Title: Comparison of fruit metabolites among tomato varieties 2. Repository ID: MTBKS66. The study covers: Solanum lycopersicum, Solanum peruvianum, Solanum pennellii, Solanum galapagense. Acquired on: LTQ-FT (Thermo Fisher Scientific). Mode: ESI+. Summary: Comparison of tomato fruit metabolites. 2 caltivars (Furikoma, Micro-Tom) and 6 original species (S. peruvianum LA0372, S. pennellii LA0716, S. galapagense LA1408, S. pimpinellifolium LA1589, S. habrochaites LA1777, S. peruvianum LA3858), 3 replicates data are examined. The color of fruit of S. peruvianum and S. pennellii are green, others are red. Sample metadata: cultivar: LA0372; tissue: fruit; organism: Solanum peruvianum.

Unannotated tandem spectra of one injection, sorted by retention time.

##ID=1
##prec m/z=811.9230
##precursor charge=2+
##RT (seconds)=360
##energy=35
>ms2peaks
[666.722]=107
[679.976]=81
[680.721]=352
[681.552]=115
[723.370]=117
[728.201]=39
[728.977]=38
[737.180]=999
[738.014]=155
[788.953]=211
[794.115]=101
[802.691]=37
[995.391]=23
[1066.398]=41
[1067.529]=45
[1164.470]=44
[1165.573]=94
[1166.495]=113
[1167.584]=26
[1221.400]=22
[1222.586]=40
[1223.518]=48
[1224.498]=22

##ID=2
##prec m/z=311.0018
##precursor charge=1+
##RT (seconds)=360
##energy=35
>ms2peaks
[176.035]=21
[177.012]=29
[177.990]=32
[201.973]=30
[203.051]=66
[204.061]=80
[205.106]=140
[209.131]=60
[210.178]=71
[211.045]=28
[212.151]=31
[244.211]=24
[245.066]=306
[246.110]=126
[247.041]=553
[248.127]=76
[268.040]=132
[269.003]=353
[282.028]=79
[283.005]=999

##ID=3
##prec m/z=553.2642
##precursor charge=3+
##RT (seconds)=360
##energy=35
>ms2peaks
[332.905]=131
[420.770]=92
[425.871]=233
[451.358]=171
[457.010]=241
[468.056]=194
[472.536]=108
[481.193]=161
[498.186]=101
[519.674]=171
[526.547]=92
[527.944]=110
[529.172]=128
[530.079]=238
[532.201]=223
[533.670]=351
[538.422]=327
[541.875]=597
[547.064]=108
[575.584]=647
[576.380]=104
[621.796]=473
[622.720]=150
[630.340]=107
[632.089]=879
[668.559]=195
[676.591]=446
[681.270]=114
[681.908]=160
[690.264]=999
[690.950]=751
[701.622]=354
[724.941]=137
[732.817]=137
[733.441]=248
[747.043]=288

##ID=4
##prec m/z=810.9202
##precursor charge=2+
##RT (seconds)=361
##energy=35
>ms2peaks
[308.183]=30
[665.878]=101
[666.615]=79
[680.054]=518
[680.871]=48
[722.464]=117
[723.326]=42
[727.573]=45
[736.553]=999
[737.419]=153
[780.123]=24
[788.115]=222
[788.943]=53
[792.796]=42
[793.589]=142
[994.418]=30
[995.407]=23
[1065.470]=58
[1066.569]=45
[1164.497]=154
[1165.494]=97
[1166.378]=30
[1221.520]=79
[1222.667]=41
[1223.637]=21

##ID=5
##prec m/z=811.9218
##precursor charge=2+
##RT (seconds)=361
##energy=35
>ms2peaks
[308.241]=23
[666.613]=129
[672.493]=25
[679.585]=22
[680.205]=152
[680.930]=427
[723.116]=121
[724.040]=31
[728.889]=23
[737.129]=999
[738.040]=200
[788.999]=210
[794.104]=84
[794.850]=21
[802.187]=26
[802.828]=29
[995.378]=29
[1065.516]=29
[1066.499]=42
[1067.461]=29
[1164.513]=44
[1165.497]=108
[1166.456]=118
[1167.420]=22
[1222.558]=30
[1223.552]=61

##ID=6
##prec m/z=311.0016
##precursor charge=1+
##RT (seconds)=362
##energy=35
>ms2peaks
[175.999]=25
[177.080]=31
[177.966]=38
[181.092]=22
[202.074]=43
[203.036]=60
[203.995]=79
[205.008]=122
[209.171]=60
[210.064]=65
[211.190]=27
[212.060]=34
[240.981]=26
[245.073]=358
[246.115]=124
[247.075]=625
[248.065]=97
[268.016]=131
[268.968]=406
[282.241]=124
[283.037]=999
[284.147]=24

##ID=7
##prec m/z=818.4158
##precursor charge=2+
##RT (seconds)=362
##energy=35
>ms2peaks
[308.232]=40
[439.881]=51
[455.299]=45
[472.290]=52
[571.187]=48
[642.449]=42
[665.983]=121
[679.769]=308
[680.513]=257
[687.799]=51
[722.367]=88
[723.343]=39
[727.676]=55
[736.275]=312
[736.951]=400
[744.175]=65
[744.872]=50
[777.811]=315
[778.507]=210
[786.626]=999
[787.602]=125
[801.040]=146
[801.869]=51
[808.405]=72
[809.483]=56
[994.445]=112
[995.386]=43
[1065.514]=146
[1066.473]=54
[1136.561]=50
[1164.455]=426
[1165.467]=190
[1166.521]=39
[1221.510]=95
[1222.602]=88
[1358.609]=69

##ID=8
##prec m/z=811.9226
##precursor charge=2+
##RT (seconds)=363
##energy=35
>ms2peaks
[308.234]=28
[665.809]=23
[666.815]=161
[667.533]=38
[680.572]=832
[681.429]=114
[682.364]=20
[723.326]=135
[724.011]=48
[728.341]=40
[729.045]=27
[736.657]=419
[737.306]=999
[737.948]=290
[788.810]=209
[789.544]=86
[793.785]=66
[794.386]=91
[795.084]=24
[802.657]=56
[994.635]=24
[995.641]=27
[996.481]=26
[1065.440]=46
[1066.475]=47
[1067.431]=65
[1164.565]=75
[1165.689]=154
[1166.613]=168
[1167.526]=33
[1221.420]=33
[1222.565]=60
[1223.531]=77
[1224.547]=34

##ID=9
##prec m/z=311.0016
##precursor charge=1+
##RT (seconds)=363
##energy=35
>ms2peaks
[176.957]=42
[178.026]=22
[181.151]=28
[201.991]=34
[202.924]=67
[203.993]=70
[204.947]=122
[209.092]=63
[210.133]=55
[211.059]=34
[212.105]=34
[244.169]=36
[245.074]=290
[246.068]=97
[247.031]=572
[248.147]=80
[267.953]=117
[269.047]=302
[282.014]=102
[283.015]=999

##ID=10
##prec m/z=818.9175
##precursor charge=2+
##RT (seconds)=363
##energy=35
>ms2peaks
[441.979]=50
[455.183]=41
[472.136]=79
[571.201]=44
[642.197]=52
[666.102]=177
[679.788]=378
[680.471]=294
[687.900]=97
[722.420]=60
[723.086]=76
[727.716]=53
[736.248]=519
[736.969]=387
[744.589]=207
[777.800]=416
[778.545]=288
[786.602]=999
[787.442]=192
[800.726]=66
[801.359]=77
[802.064]=57
[808.386]=61
[809.589]=65
[994.355]=114
[995.585]=55
[1065.423]=205
[1066.400]=82
[1136.743]=35
[1164.511]=477
[1165.498]=245
[1166.581]=50
[1221.600]=192
[1222.590]=83
[1358.543]=107
[1359.691]=51

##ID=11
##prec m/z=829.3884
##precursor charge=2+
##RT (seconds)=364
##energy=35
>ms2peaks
[344.341]=54
[396.349]=28
[538.453]=42
[583.386]=999
[584.368]=206
[623.512]=28
[631.985]=78
[680.440]=85
[692.596]=98
[701.094]=137
[707.509]=96
[710.029]=252
[710.892]=41
[797.327]=78
[798.130]=81
[800.082]=30
[808.958]=30
[812.053]=188
[813.000]=69
[820.748]=48
[821.498]=36
[850.321]=48
[960.268]=57
[961.317]=62
[978.453]=58
[987.415]=30
[1057.432]=109
[1058.371]=375
[1059.323]=153
[1060.302]=46
[1075.318]=240
[1076.424]=121
[1077.455]=33
[1114.377]=28
[1619.642]=64
[1620.644]=54

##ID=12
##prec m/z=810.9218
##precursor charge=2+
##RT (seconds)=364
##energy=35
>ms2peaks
[308.231]=29
[555.368]=22
[665.807]=85
[666.437]=110
[671.159]=23
[680.016]=543
[680.966]=61
[722.346]=49
[723.114]=83
[727.811]=49
[736.566]=999
[737.413]=105
[780.029]=21
[788.069]=164
[788.987]=29
[793.041]=61
[794.012]=46
[801.682]=42
[994.480]=42
[1065.471]=82
[1066.453]=28
[1136.623]=21
[1164.452]=174
[1165.526]=114
[1221.502]=81
[1222.593]=41
